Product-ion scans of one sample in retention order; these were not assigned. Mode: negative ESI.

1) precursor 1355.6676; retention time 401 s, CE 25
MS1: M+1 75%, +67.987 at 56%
strong (>30%): 290.088 312.071 1173.683 87.007 1195.662 1230.764 886.939 950.248 626.712 314.934

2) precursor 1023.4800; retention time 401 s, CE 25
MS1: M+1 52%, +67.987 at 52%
strong (>30%): 281.249 580.305 819.517 327.232 112.985 246.016 228.906 198.010

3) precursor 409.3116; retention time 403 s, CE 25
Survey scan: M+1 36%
strong (>30%): 409.312
medium (5-30%): 337.396 178.069 299.760 296.779 269.755

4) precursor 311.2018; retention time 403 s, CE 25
strong (>30%): 174.955 311.199
medium (5-30%): 149.096 146.961 230.182 157.972

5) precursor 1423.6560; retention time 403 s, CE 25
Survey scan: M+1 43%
strong (>30%): 580.353 580.430 580.277 679.986 948.883 152.060 762.257 318.254 173.097

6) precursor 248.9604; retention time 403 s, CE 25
strong (>30%): 112.984

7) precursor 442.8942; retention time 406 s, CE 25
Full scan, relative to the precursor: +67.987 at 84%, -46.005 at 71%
strong (>30%): 102.955 147.076
medium (5-30%): 238.930 369.991

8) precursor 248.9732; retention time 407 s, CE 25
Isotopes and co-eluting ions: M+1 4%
strong (>30%): 248.973
weak (<5%): 112.984

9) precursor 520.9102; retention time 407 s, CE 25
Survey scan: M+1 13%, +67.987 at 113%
strong (>30%): 112.984 97.475 248.960 97.481
medium (5-30%): 299.641 216.676

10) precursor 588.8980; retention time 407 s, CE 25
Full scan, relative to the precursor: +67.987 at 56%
strong (>30%): 112.984 507.017 505.012 248.962 384.901 210.174 285.141

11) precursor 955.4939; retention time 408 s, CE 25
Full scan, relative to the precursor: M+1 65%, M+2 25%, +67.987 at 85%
strong (>30%): 819.516 281.249 327.232
medium (5-30%): 364.207 679.144

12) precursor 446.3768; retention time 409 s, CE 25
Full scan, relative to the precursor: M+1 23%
strong (>30%): 446.376 174.955
medium (5-30%): 242.942 393.431

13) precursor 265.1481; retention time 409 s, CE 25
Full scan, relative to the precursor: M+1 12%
strong (>30%): 265.148
medium (5-30%): 97.482 97.475 219.845 96.958 168.629 136.729 90.347

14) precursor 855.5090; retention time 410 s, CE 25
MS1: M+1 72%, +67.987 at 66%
strong (>30%): 112.984
medium (5-30%): 580.072 659.518 180.973 221.046 339.207 472.889

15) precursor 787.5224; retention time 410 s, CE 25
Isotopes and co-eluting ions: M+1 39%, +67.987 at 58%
strong (>30%): 112.984
medium (5-30%): 659.512
weak (<5%): 384.151 719.494 459.366 80.880 496.889 238.051 124.852

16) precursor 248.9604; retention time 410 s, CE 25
strong (>30%): 112.984

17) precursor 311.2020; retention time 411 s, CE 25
strong (>30%): 174.955 311.198
medium (5-30%): 149.097 146.960 89.936

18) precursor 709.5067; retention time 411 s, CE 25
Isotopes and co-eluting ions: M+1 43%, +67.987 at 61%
strong (>30%): 659.511 580.292
medium (5-30%): 113.986

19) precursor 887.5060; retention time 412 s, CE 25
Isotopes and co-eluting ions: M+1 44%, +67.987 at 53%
strong (>30%): 281.249 327.234 819.512 283.241
medium (5-30%): 882.892 822.221 415.212 106.070 106.940

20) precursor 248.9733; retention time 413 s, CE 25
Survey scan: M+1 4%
strong (>30%): 248.973
weak (<5%): 112.984

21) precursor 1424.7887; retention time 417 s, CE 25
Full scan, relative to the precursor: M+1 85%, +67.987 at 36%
strong (>30%): 290.088 1356.790 131.142 138.139

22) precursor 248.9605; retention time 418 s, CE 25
strong (>30%): 112.984

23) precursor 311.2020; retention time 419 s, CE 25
strong (>30%): 174.955 311.199
medium (5-30%): 149.096 146.960 128.830

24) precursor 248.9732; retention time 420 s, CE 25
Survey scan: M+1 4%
strong (>30%): 248.973
weak (<5%): 112.984

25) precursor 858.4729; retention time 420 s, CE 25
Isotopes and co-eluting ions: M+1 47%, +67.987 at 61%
strong (>30%): 112.984
medium (5-30%): 714.156 219.090 496.902 151.872

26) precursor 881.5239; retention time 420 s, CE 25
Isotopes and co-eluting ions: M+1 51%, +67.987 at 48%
strong (>30%): 112.984
medium (5-30%): 180.973 745.497 405.231 590.721 685.515 554.635 211.063
weak (<5%): 315.738 265.216

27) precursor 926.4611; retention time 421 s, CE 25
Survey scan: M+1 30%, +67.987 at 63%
strong (>30%): 112.984
medium (5-30%): 436.009 305.897 417.656 497.245 180.972 339.812 95.045

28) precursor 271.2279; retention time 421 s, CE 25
strong (>30%): 271.228
medium (5-30%): 182.668 135.564 244.334 156.939 247.595

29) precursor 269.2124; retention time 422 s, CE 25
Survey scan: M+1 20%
strong (>30%): 269.212
medium (5-30%): 225.222

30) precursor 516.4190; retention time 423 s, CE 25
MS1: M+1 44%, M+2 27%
strong (>30%): 97.478
medium (5-30%): 103.176 399.952 104.456 79.260 100.356

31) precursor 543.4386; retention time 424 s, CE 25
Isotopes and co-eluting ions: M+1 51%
strong (>30%): 97.479 106.495

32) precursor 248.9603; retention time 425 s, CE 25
strong (>30%): 112.984

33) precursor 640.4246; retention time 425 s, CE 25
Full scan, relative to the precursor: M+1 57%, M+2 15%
strong (>30%): 158.975 115.919 185.799 381.189 517.444 231.277 332.953 352.032 147.924 105.940

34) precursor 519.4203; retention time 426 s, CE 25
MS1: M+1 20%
strong (>30%): 97.481 290.338 75.690 155.810 283.821

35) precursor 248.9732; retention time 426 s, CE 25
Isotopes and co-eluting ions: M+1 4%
strong (>30%): 248.973
weak (<5%): 112.984

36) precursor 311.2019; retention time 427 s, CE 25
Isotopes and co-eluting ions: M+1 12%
strong (>30%): 311.199 174.955
medium (5-30%): 149.096 146.961 228.999 161.016

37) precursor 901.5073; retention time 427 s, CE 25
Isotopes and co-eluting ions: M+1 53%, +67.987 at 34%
strong (>30%): 833.516
medium (5-30%): 281.248 253.217 152.995 241.012 463.377 221.830

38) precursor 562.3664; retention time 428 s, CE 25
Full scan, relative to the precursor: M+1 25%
strong (>30%): 325.345 200.799 314.784 249.990 108.950 203.224 345.972

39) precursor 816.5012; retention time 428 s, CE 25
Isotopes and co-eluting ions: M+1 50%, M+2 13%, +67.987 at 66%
strong (>30%): 112.984
medium (5-30%): 802.633 131.919 300.925 87.925

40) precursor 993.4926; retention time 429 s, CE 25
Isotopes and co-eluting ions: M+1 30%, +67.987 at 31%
strong (>30%): 97.479 857.513
medium (5-30%): 662.689 121.444 88.506 141.663 79.645 204.494 118.583 101.198

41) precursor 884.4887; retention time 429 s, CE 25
strong (>30%): 241.012 303.233 112.984 281.248 304.236 282.252
medium (5-30%): 580.299 417.243 152.995 223.001

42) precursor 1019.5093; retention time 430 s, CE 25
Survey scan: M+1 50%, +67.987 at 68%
strong (>30%): 883.535
medium (5-30%): 241.011 303.234 417.239 281.248 623.824 875.599 929.992 761.487 880.273

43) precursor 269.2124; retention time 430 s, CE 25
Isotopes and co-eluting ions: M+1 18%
strong (>30%): 269.212
medium (5-30%): 225.222

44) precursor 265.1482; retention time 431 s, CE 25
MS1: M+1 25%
strong (>30%): 265.148
medium (5-30%): 97.478 91.574

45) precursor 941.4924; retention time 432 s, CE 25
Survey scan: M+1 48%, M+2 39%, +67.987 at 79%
strong (>30%): 883.534
medium (5-30%): 241.012 303.233 411.292 497.929 194.020 115.838 138.821

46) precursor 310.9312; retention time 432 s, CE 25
strong (>30%): 174.955
medium (5-30%): 149.096 146.960 189.147 283.148

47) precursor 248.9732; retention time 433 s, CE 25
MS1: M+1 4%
strong (>30%): 248.973
weak (<5%): 112.984

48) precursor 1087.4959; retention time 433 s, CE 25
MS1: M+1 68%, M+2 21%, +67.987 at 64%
strong (>30%): 883.532
medium (5-30%): 330.981 398.968 303.234 417.242 241.012 152.996 281.248 769.864 304.015

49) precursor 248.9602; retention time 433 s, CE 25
strong (>30%): 112.984

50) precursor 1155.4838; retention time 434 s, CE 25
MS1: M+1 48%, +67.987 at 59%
strong (>30%): 883.536 398.968 330.982
medium (5-30%): 241.011 546.955 681.885 607.139 422.015 155.042 208.828

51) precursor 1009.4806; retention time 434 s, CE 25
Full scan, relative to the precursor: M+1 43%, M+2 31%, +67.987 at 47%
strong (>30%): 883.529
medium (5-30%): 373.240 922.427 324.147 497.670 312.168 490.222 442.373 220.977 196.876

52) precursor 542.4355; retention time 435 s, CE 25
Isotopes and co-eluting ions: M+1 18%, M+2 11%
strong (>30%): 97.479
medium (5-30%): 168.331 138.347 81.338 125.387 150.628

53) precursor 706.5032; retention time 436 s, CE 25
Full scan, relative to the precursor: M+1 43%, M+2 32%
strong (>30%): 97.479 706.503
medium (5-30%): 450.098 230.641 244.358 105.323 146.552 254.913

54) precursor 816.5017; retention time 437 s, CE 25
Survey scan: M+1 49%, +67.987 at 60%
strong (>30%): 112.984
medium (5-30%): 297.391 299.902 117.585 157.951

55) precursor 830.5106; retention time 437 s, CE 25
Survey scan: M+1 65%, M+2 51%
strong (>30%): 158.975 115.920 100.932
medium (5-30%): 621.531 200.183 734.609

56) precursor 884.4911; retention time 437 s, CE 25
strong (>30%): 241.012 281.249 303.232 112.984 282.253 304.238 152.995 417.241 418.245
medium (5-30%): 579.295

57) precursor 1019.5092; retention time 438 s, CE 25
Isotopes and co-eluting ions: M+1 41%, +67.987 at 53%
strong (>30%): 883.533 281.250 241.012 303.235
medium (5-30%): 356.965 551.746

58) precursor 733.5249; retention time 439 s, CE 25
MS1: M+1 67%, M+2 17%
strong (>30%): 267.233 673.527 255.233 458.353 432.736 348.131

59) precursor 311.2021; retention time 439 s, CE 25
strong (>30%): 174.956 311.199
medium (5-30%): 149.096 146.960

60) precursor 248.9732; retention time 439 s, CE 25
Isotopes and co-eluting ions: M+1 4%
strong (>30%): 248.973
weak (<5%): 112.984

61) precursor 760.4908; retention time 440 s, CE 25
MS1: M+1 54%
strong (>30%): 760.500 253.217 267.233 281.248 327.232 282.252 268.236 279.231 283.244
medium (5-30%): 436.279

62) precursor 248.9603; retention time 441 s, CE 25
strong (>30%): 112.984

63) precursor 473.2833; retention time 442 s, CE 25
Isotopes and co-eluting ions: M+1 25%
strong (>30%): 229.858 305.731 312.900

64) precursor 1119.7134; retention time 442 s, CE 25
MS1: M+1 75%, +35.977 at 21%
strong (>30%): 1119.710 205.159 252.755 501.054 125.954 262.991 104.883 78.968

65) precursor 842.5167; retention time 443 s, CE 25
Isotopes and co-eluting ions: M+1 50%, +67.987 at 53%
strong (>30%): 112.984
medium (5-30%): 473.217 137.873 351.305 376.836

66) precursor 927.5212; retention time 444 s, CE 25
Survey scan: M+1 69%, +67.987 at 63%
strong (>30%): 859.537 241.012
medium (5-30%): 281.248 112.984 435.258 502.818 347.157 677.533 141.109

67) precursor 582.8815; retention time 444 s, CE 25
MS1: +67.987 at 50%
strong (>30%): 580.217 242.943
medium (5-30%): 371.340 375.713

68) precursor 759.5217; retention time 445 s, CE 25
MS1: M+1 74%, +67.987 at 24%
strong (>30%): 267.232 281.249 759.515
medium (5-30%): 603.742 158.041 91.922 138.178 363.967

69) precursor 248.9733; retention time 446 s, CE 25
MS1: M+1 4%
strong (>30%): 248.973
weak (<5%): 112.984

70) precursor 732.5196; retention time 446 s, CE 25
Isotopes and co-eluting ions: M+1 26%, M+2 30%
strong (>30%): 732.520 645.451 255.234 678.330 411.842 367.050 152.995

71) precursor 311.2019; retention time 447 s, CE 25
strong (>30%): 311.198 174.955
medium (5-30%): 149.097 146.961 137.843 108.870 151.164 137.143

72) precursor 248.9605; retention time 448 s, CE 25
strong (>30%): 112.984

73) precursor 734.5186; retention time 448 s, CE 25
strong (>30%): 674.532
medium (5-30%): 168.042
weak (<5%): 78.957 673.526 734.517 169.046 682.747 577.927 161.829 100.898

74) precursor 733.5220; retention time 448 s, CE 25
strong (>30%): 673.529
medium (5-30%): 168.042
weak (<5%): 78.957 733.520 495.909 636.753

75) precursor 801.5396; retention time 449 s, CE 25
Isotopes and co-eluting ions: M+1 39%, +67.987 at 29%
strong (>30%): 112.984
medium (5-30%): 102.955 718.214 554.258 501.342 127.967 271.707

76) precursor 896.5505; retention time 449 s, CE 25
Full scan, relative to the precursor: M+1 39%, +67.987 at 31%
strong (>30%): 828.562
medium (5-30%): 241.217 241.011 288.292 377.208 539.260 92.064 152.995
weak (<5%): 762.432 761.157

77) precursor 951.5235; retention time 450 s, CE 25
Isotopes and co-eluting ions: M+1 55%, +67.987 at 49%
strong (>30%): 883.536 241.012 283.264
medium (5-30%): 301.217 311.950 514.671 595.614 223.000 581.304 592.325

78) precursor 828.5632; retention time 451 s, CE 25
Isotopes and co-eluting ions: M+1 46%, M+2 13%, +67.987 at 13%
strong (>30%): 828.563 288.293 241.217 241.012
medium (5-30%): 377.210 539.262 152.995 223.001 92.065 297.037

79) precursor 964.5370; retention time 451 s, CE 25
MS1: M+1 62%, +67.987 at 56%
strong (>30%): 828.560
medium (5-30%): 241.218 241.012 288.292 152.995 539.267 377.212 276.695 884.818 448.099

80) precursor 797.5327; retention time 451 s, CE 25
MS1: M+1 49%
strong (>30%): 305.249 281.249 797.526
medium (5-30%): 386.199 103.121

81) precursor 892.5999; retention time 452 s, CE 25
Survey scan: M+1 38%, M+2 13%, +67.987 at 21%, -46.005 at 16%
strong (>30%): 112.984 846.598 521.555 202.765 883.476 230.235

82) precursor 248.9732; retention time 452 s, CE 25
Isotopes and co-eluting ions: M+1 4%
strong (>30%): 248.973
weak (<5%): 112.984

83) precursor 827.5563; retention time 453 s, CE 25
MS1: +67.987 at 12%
strong (>30%): 827.558
medium (5-30%): 287.286 241.217 241.012 377.210 539.260 152.995 223.000 634.780 377.003

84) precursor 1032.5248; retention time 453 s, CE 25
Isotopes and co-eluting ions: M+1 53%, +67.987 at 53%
strong (>30%): 828.564
medium (5-30%): 398.964 330.980 288.293 262.992 580.303 310.250 138.839 375.052

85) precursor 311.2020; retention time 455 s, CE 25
strong (>30%): 311.199 174.955
medium (5-30%): 149.096 146.960 267.232 299.082 88.925

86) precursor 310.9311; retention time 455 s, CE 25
strong (>30%): 174.955
medium (5-30%): 149.097
weak (<5%): 113.048

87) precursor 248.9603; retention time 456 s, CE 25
strong (>30%): 112.984

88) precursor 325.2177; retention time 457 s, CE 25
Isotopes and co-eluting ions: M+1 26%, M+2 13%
strong (>30%): 325.218
medium (5-30%): 279.857 163.111 263.242 168.040 85.875

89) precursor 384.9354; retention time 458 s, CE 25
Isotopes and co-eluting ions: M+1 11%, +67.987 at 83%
strong (>30%): 112.984
medium (5-30%): 97.480 180.973 368.121 356.624 188.332 351.598 122.219 121.378

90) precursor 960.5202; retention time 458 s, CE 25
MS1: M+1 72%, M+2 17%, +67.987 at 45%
strong (>30%): 112.984
medium (5-30%): 180.972 91.846 106.664 81.342 172.129 214.710

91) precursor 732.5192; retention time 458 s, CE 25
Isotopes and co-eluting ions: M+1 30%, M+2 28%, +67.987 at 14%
strong (>30%): 580.184 580.258 255.231 359.845 109.976 611.557 480.949 660.935 405.316

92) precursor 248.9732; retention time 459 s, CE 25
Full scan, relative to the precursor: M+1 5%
strong (>30%): 248.973
weak (<5%): 112.984

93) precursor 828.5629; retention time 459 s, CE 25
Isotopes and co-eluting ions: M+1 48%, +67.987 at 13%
strong (>30%): 828.562 241.012
medium (5-30%): 241.217 288.293 377.210 152.995 223.002 646.697

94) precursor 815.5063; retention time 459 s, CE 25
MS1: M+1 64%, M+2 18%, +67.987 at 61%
strong (>30%): 281.248 255.233 747.519
medium (5-30%): 112.984 426.145 301.218 81.009
weak (<5%): 717.691 468.125 84.870

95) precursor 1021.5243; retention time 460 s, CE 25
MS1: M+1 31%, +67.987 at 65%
strong (>30%): 885.549
medium (5-30%): 305.247 241.011 281.250 112.984 495.119 160.132

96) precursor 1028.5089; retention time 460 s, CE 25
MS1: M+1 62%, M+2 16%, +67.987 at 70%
strong (>30%): 112.984
medium (5-30%): 392.169 129.839 270.302

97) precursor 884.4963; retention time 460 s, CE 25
strong (>30%): 748.520 580.149 281.250 255.233 112.985 282.252 241.011
medium (5-30%): 285.348 323.329 149.823

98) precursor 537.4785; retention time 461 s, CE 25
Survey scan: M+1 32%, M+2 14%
strong (>30%): 97.479 125.012

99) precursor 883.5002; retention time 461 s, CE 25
strong (>30%): 255.233 281.250 747.513
medium (5-30%): 241.012 283.264 102.955 112.984 301.216 152.994 193.246

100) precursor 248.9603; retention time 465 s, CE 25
strong (>30%): 112.984

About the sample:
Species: Homo sapiens
Instrument: Thermo Q Exactive Orbitrap
This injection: genotype: STBD1 knockdown (shSTBD1); extract: methanol-chloroform lipid extraction; method: negative ion mode; medium: DMEM with 10% fetal bovine serum; strain: RCC4; material: renal cancer cells
Study: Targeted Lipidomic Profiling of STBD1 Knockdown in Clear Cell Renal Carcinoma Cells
